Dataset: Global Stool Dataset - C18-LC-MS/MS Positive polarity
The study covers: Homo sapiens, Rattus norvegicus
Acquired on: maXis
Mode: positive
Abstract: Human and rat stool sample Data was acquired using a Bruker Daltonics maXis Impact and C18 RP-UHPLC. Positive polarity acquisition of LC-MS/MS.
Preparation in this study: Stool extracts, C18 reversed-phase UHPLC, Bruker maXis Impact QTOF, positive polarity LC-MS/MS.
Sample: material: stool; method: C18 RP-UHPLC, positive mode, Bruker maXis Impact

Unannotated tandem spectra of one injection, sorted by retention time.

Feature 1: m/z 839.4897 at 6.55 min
180.098 <418>, 194.112 <297>, 293.176 <131>, 298.160 <265>, 422.236 <305>, 423.240 <366>, 424.249 <146>, 547.317 <1000>, 548.319 <329>, 589.321 <141>, 590.330 <210>, 591.338 <127>, 714.410 <198>, 839.492 <903>

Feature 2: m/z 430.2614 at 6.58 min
108.080 <90>, 136.071 <112>, 136.110 <1000>, 137.113 <157>, 140.109 <92>, 147.113 <118>, 159.112 <115>, 161.131 <90>, 180.097 <230>, 259.178 <192>, 260.199 <105>, 303.163 <90>, 305.177 <162>, 414.330 <112>

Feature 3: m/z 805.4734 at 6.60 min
148.109 <240>, 165.137 <90>, 180.098 <1000>, 181.101 <136>, 192.098 <62>, 209.124 <325>, 293.180 <82>, 305.180 <562>, 306.181 <99>, 388.216 <189>, 501.297 <169>, 502.301 <77>, 513.299 <982>, 514.301 <311>

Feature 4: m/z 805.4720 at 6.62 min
148.109 <233>, 165.135 <66>, 180.098 <1000>, 181.101 <140>, 209.124 <365>, 210.127 <52>, 293.182 <115>, 305.180 <513>, 306.182 <112>, 388.214 <245>, 389.213 <58>, 501.297 <152>, 513.298 <885>, 514.301 <278>

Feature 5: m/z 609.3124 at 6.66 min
126.091 <148>, 166.083 <151>, 168.098 <228>, 180.097 <662>, 181.103 <153>, 301.146 <657>, 302.152 <194>, 303.166 <139>, 317.142 <444>, 331.161 <199>, 484.233 <1000>, 485.238 <266>, 486.245 <182>, 609.314 <225>

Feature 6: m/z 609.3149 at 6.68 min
148.075 <157>, 180.098 <960>, 293.178 <162>, 301.149 <593>, 302.146 <305>, 303.164 <183>, 317.143 <281>, 331.156 <230>, 343.158 <330>, 361.167 <209>, 484.235 <1000>, 485.239 <378>, 486.242 <285>, 609.317 <171>

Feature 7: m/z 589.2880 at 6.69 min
145.100 <218>, 166.080 <226>, 177.113 <204>, 180.097 <1000>, 181.100 <242>, 211.125 <207>, 293.177 <254>, 297.117 <222>, 299.172 <287>, 301.149 <339>, 343.161 <207>, 344.166 <214>, 405.205 <222>, 464.213 <244>

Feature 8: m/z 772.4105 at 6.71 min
168.095 <161>, 180.096 <347>, 293.181 <122>, 317.112 <106>, 357.174 <280>, 358.183 <113>, 369.195 <129>, 478.224 <134>, 482.253 <129>, 647.331 <320>, 648.337 <214>, 649.327 <112>, 649.362 <111>, 772.406 <1000>

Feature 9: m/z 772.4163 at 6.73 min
166.083 <92>, 168.100 <98>, 180.097 <325>, 253.074 <84>, 306.158 <99>, 357.175 <169>, 406.180 <88>, 482.251 <112>, 647.328 <225>, 648.334 <202>, 649.331 <153>, 649.376 <86>, 769.424 <82>, 772.411 <1000>

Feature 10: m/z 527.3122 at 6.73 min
102.065 <123>, 150.087 <196>, 168.094 <126>, 180.097 <195>, 217.125 <127>, 239.081 <139>, 342.210 <1000>, 343.210 <390>, 384.221 <259>, 385.223 <178>, 388.214 <126>, 402.226 <270>, 467.284 <178>, 527.313 <295>

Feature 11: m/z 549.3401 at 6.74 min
137.061 <159>, 168.100 <155>, 180.099 <458>, 203.135 <153>, 277.132 <196>, 299.165 <325>, 300.177 <1000>, 301.186 <311>, 408.210 <169>, 422.235 <408>, 423.245 <205>, 424.248 <156>, 426.266 <342>, 547.344 <683>

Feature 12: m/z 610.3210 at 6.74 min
126.087 <229>, 168.099 <358>, 180.097 <1000>, 301.146 <286>, 317.143 <231>, 319.155 <181>, 331.154 <277>, 343.155 <232>, 344.162 <180>, 361.172 <279>, 468.242 <223>, 484.231 <614>, 485.233 <407>, 486.250 <245>

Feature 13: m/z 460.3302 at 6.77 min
105.067 <94>, 107.081 <91>, 124.108 <574>, 125.112 <132>, 135.114 <118>, 142.119 <618>, 143.122 <92>, 156.071 <127>, 168.097 <135>, 180.095 <108>, 238.140 <180>, 239.149 <147>, 444.311 <96>, 460.331 <1000>

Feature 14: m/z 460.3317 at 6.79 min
124.114 <431>, 142.120 <1000>, 143.084 <498>, 168.099 <362>, 169.098 <307>, 180.098 <622>, 195.109 <471>, 219.168 <478>, 225.154 <319>, 287.202 <293>, 317.171 <339>, 343.192 <368>, 381.263 <362>, 460.330 <965>

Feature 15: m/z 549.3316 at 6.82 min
109.095 <259>, 168.097 <630>, 180.100 <529>, 255.136 <301>, 299.171 <506>, 300.176 <1000>, 301.181 <278>, 302.177 <273>, 422.233 <454>, 424.259 <546>, 425.258 <372>, 427.285 <282>, 546.350 <318>, 547.339 <731>

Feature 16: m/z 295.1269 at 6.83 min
93.067 <80>, 103.051 <89>, 107.047 <926>, 108.079 <83>, 121.063 <1000>, 122.066 <91>, 133.065 <82>, 145.061 <104>, 147.078 <341>, 149.055 <151>, 171.074 <95>, 173.054 <204>, 187.072 <71>, 188.079 <84>

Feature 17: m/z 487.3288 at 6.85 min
145.099 <533>, 163.108 <390>, 165.085 <388>, 180.100 <795>, 199.141 <380>, 258.134 <928>, 259.139 <494>, 270.134 <365>, 272.145 <432>, 300.149 <439>, 424.148 <368>, 430.319 <647>, 484.170 <1000>, 485.165 <595>

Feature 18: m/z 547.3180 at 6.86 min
255.144 <464>, 256.147 <82>, 257.156 <21>, 271.137 <33>, 300.177 <24>, 362.217 <38>, 363.218 <20>, 422.237 <1000>, 423.240 <344>, 424.243 <41>, 547.321 <240>

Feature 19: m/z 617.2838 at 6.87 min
146.055 <268>, 166.082 <281>, 168.095 <250>, 180.099 <1000>, 285.149 <460>, 289.147 <271>, 299.136 <330>, 311.133 <448>, 313.148 <612>, 324.151 <258>, 347.152 <250>, 430.207 <415>, 432.211 <302>, 492.200 <252>

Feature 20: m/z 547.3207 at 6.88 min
180.100 <34>, 255.144 <388>, 256.148 <75>, 257.153 <30>, 271.140 <40>, 300.176 <40>, 362.216 <44>, 363.223 <20>, 422.237 <1000>, 423.240 <320>, 424.242 <64>, 547.321 <241>

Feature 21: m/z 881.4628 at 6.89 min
180.099 <74>, 297.120 <42>, 305.178 <47>, 464.210 <1000>, 465.214 <332>, 466.220 <39>, 589.292 <594>, 589.375 <36>, 590.298 <221>, 591.302 <86>, 754.362 <37>, 755.398 <39>, 756.384 <72>, 881.466 <225>

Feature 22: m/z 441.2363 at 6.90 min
126.091 <257>, 150.088 <220>, 151.094 <128>, 166.084 <149>, 168.098 <336>, 169.096 <178>, 180.094 <190>, 271.104 <202>, 286.135 <133>, 297.118 <1000>, 299.131 <250>, 315.146 <181>, 316.164 <186>, 405.190 <159>

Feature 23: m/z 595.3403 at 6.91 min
126.089 <54>, 134.094 <108>, 180.099 <1000>, 181.102 <180>, 301.149 <80>, 303.164 <302>, 304.167 <92>, 305.182 <51>, 345.176 <407>, 346.179 <93>, 470.257 <635>, 471.262 <187>, 472.257 <50>, 595.341 <409>

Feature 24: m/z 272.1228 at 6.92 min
115.052 <335>, 135.041 <588>, 136.045 <60>, 137.079 <73>, 143.046 <315>, 145.064 <43>, 159.037 <159>, 171.040 <411>, 172.043 <72>, 173.056 <118>, 201.051 <1000>, 201.086 <84>, 202.052 <187>, 272.127 <199>

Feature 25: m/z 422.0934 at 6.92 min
124.036 <74>, 130.062 <73>, 166.082 <62>, 230.026 <65>, 258.027 <206>, 260.024 <100>, 286.022 <1000>, 287.026 <170>, 288.018 <299>, 289.023 <65>, 295.138 <106>, 318.046 <190>, 319.042 <67>, 422.099 <78>

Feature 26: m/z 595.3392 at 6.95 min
126.088 <63>, 166.083 <54>, 168.097 <79>, 178.082 <93>, 180.098 <1000>, 181.101 <92>, 303.167 <316>, 304.165 <85>, 305.176 <78>, 345.173 <242>, 346.177 <82>, 470.258 <451>, 471.260 <169>, 595.342 <340>

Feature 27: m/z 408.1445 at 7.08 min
109.099 <102>, 145.105 <180>, 166.082 <155>, 173.128 <99>, 180.094 <99>, 208.049 <101>, 225.077 <148>, 256.123 <108>, 263.078 <1000>, 281.089 <199>, 291.067 <163>, 309.082 <99>, 392.279 <95>, 408.143 <157>

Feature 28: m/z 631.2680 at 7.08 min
180.099 <789>, 220.106 <271>, 275.164 <255>, 285.154 <739>, 286.164 <386>, 297.118 <568>, 310.122 <259>, 311.133 <443>, 419.221 <246>, 444.180 <317>, 462.196 <1000>, 463.193 <323>, 464.214 <466>, 479.184 <267>

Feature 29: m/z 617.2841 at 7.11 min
148.072 <1000>, 149.076 <294>, 150.090 <383>, 166.083 <593>, 180.097 <475>, 181.097 <184>, 182.107 <176>, 251.181 <174>, 273.154 <287>, 283.137 <181>, 291.165 <212>, 301.149 <352>, 303.166 <348>, 615.173 <187>

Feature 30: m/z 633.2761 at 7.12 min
166.081 <263>, 180.096 <491>, 281.121 <176>, 285.152 <1000>, 286.156 <257>, 299.130 <428>, 311.131 <465>, 335.152 <156>, 347.151 <221>, 420.216 <198>, 446.195 <716>, 447.199 <327>, 464.207 <771>, 465.208 <309>

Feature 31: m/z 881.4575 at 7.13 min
136.071 <49>, 159.093 <73>, 168.095 <112>, 180.096 <108>, 297.114 <132>, 305.182 <60>, 464.207 <1000>, 465.207 <413>, 466.209 <85>, 589.284 <705>, 590.290 <228>, 591.293 <129>, 756.379 <82>, 881.454 <253>

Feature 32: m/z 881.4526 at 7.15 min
120.077 <30>, 136.075 <35>, 180.095 <33>, 181.100 <36>, 297.109 <39>, 464.202 <1000>, 465.205 <285>, 466.210 <66>, 589.281 <516>, 590.285 <163>, 591.290 <43>, 756.370 <54>, 757.364 <32>, 881.451 <263>

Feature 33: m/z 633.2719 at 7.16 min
136.071 <281>, 166.083 <229>, 180.096 <852>, 285.147 <1000>, 286.154 <240>, 287.166 <414>, 311.128 <466>, 313.143 <243>, 347.152 <233>, 446.192 <530>, 447.188 <295>, 464.204 <676>, 465.207 <277>, 466.211 <227>

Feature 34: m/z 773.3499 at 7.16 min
129.099 <407>, 168.097 <267>, 180.095 <815>, 291.154 <251>, 299.115 <262>, 311.129 <332>, 314.126 <363>, 358.115 <1000>, 359.119 <305>, 481.181 <305>, 483.200 <602>, 648.259 <401>, 755.338 <247>, 773.350 <265>

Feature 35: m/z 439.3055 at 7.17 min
93.065 <247>, 116.065 <259>, 144.076 <1000>, 145.078 <722>, 149.085 <245>, 159.115 <308>, 161.085 <229>, 168.098 <243>, 180.096 <302>, 181.098 <327>, 201.154 <235>, 276.183 <312>, 293.171 <282>, 297.113 <447>

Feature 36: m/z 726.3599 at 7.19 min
168.094 <411>, 180.095 <861>, 294.164 <276>, 305.176 <333>, 416.175 <808>, 417.193 <300>, 430.256 <276>, 541.256 <584>, 542.273 <525>, 584.271 <340>, 599.268 <306>, 601.272 <542>, 666.327 <432>, 726.366 <1000>

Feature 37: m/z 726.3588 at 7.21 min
126.087 <324>, 180.097 <664>, 305.172 <286>, 306.179 <333>, 344.162 <350>, 377.198 <333>, 416.182 <457>, 431.270 <348>, 456.238 <350>, 541.261 <1000>, 542.260 <326>, 601.286 <469>, 602.287 <371>, 726.361 <538>

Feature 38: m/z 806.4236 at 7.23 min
120.076 <73>, 168.094 <95>, 180.095 <1000>, 181.095 <89>, 194.103 <90>, 210.104 <91>, 222.066 <121>, 276.129 <71>, 305.176 <191>, 389.160 <99>, 389.190 <136>, 514.267 <445>, 515.272 <157>, 516.259 <84>

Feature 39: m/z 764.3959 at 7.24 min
129.099 <87>, 168.099 <75>, 180.060 <222>, 180.094 <1000>, 181.064 <109>, 181.099 <84>, 305.173 <235>, 306.185 <68>, 343.154 <77>, 470.221 <77>, 472.225 <97>, 674.299 <71>, 762.211 <69>, 762.424 <68>

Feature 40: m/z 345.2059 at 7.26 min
146.055 <388>, 147.050 <255>, 161.063 <217>, 162.048 <142>, 184.069 <330>, 187.081 <133>, 201.059 <136>, 206.060 <217>, 207.068 <132>, 219.069 <209>, 284.191 <443>, 285.186 <1000>, 286.192 <235>, 345.205 <258>

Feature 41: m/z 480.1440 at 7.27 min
149.088 <243>, 256.119 <231>, 258.131 <249>, 269.122 <205>, 270.095 <750>, 270.130 <939>, 271.136 <290>, 272.145 <277>, 298.125 <538>, 335.179 <402>, 358.108 <283>, 392.130 <1000>, 393.132 <429>, 480.142 <776>

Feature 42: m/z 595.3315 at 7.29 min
136.106 <153>, 180.096 <1000>, 181.098 <114>, 299.166 <76>, 301.144 <236>, 302.149 <61>, 303.159 <118>, 305.177 <49>, 345.171 <198>, 347.148 <57>, 426.265 <57>, 470.249 <281>, 471.256 <140>, 595.338 <241>

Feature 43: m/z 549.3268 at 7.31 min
126.085 <41>, 134.091 <173>, 150.085 <39>, 180.096 <1000>, 181.098 <105>, 255.138 <55>, 257.155 <396>, 258.159 <62>, 299.163 <71>, 300.171 <83>, 301.173 <39>, 305.182 <48>, 424.247 <53>, 547.343 <58>

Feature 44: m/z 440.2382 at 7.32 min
116.065 <171>, 123.113 <154>, 136.108 <373>, 152.065 <268>, 166.080 <230>, 168.094 <223>, 227.147 <131>, 269.154 <332>, 287.117 <149>, 287.167 <1000>, 288.173 <290>, 299.136 <170>, 315.158 <974>, 316.164 <338>

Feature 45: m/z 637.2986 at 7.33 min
166.079 <28>, 168.100 <32>, 178.069 <23>, 180.095 <239>, 181.098 <56>, 287.165 <23>, 293.178 <27>, 299.126 <27>, 315.161 <36>, 327.120 <24>, 344.153 <36>, 345.132 <1000>, 346.135 <225>, 347.141 <57>

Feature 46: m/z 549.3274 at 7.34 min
126.090 <44>, 134.092 <234>, 135.097 <33>, 138.084 <33>, 180.096 <1000>, 181.097 <89>, 257.157 <371>, 258.159 <62>, 299.165 <65>, 300.172 <111>, 424.248 <38>, 426.266 <43>, 547.337 <47>, 549.321 <55>

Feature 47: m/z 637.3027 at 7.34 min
126.088 <42>, 129.063 <43>, 180.094 <209>, 181.100 <90>, 198.062 <32>, 216.091 <35>, 312.038 <32>, 315.154 <35>, 316.158 <30>, 345.132 <1000>, 346.135 <220>, 347.138 <41>, 470.258 <42>, 634.370 <33>

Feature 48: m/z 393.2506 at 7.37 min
105.065 <196>, 107.085 <274>, 123.040 <282>, 177.127 <208>, 199.141 <196>, 215.173 <368>, 327.254 <328>, 328.260 <220>, 333.232 <242>, 351.160 <186>, 355.246 <284>, 373.266 <408>, 391.265 <180>, 393.247 <1000>

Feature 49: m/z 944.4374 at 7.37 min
138.049 <273>, 157.098 <204>, 176.062 <596>, 180.095 <575>, 220.053 <1000>, 296.066 <254>, 396.084 <283>, 410.335 <192>, 414.091 <470>, 472.095 <391>, 491.099 <197>, 595.335 <200>, 944.428 <441>, 944.437 <565>

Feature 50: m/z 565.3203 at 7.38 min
121.082 <144>, 122.091 <141>, 136.107 <198>, 150.084 <279>, 180.097 <1000>, 245.154 <143>, 259.176 <128>, 261.152 <202>, 273.149 <255>, 275.164 <182>, 291.161 <580>, 440.251 <131>, 562.302 <161>, 563.326 <168>

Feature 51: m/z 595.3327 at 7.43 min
124.071 <52>, 126.088 <20>, 180.097 <1000>, 181.098 <127>, 303.162 <270>, 304.163 <54>, 305.176 <51>, 345.171 <59>, 470.249 <94>, 471.255 <33>, 595.331 <28>

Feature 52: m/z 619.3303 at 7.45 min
148.069 <87>, 180.097 <108>, 202.078 <581>, 203.081 <81>, 283.170 <27>, 313.142 <108>, 314.144 <25>, 315.159 <1000>, 316.163 <149>, 325.145 <58>, 327.159 <386>, 328.163 <37>, 617.318 <37>, 619.331 <221>

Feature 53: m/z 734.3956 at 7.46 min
145.095 <92>, 168.094 <150>, 180.096 <1000>, 181.100 <262>, 278.146 <85>, 301.142 <142>, 303.153 <87>, 305.177 <153>, 317.139 <501>, 318.136 <117>, 429.185 <87>, 442.219 <662>, 443.229 <143>, 734.405 <270>

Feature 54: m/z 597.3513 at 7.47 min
126.088 <36>, 180.099 <1000>, 181.100 <199>, 305.178 <143>, 306.180 <27>

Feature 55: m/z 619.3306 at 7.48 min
148.069 <174>, 180.096 <167>, 181.100 <26>, 202.078 <667>, 203.080 <92>, 283.172 <25>, 315.160 <1000>, 316.163 <186>, 317.166 <28>, 327.159 <316>, 328.163 <76>, 349.135 <28>, 367.144 <32>, 619.330 <222>

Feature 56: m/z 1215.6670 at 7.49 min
202.077 <81>, 315.160 <431>, 316.162 <78>, 327.159 <189>, 328.162 <44>, 617.313 <43>, 619.330 <1000>, 620.333 <407>, 621.333 <86>

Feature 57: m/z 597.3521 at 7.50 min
126.088 <40>, 180.099 <1000>, 181.100 <238>, 305.178 <130>, 306.180 <26>

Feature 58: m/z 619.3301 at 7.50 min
148.068 <165>, 180.096 <129>, 181.101 <24>, 202.077 <644>, 203.080 <62>, 313.147 <23>, 315.159 <1000>, 316.162 <155>, 317.166 <27>, 327.159 <281>, 328.162 <61>, 349.133 <27>, 367.143 <23>, 619.329 <153>

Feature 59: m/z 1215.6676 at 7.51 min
202.077 <90>, 315.159 <416>, 316.160 <73>, 327.159 <215>, 328.160 <38>, 617.312 <37>, 619.330 <1000>, 620.333 <361>, 621.336 <76>

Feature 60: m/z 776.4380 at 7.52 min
126.089 <31>, 180.096 <1000>, 181.100 <123>, 303.162 <57>, 305.175 <110>, 306.176 <39>, 359.186 <267>, 360.187 <60>, 484.268 <790>, 485.271 <306>, 486.274 <51>
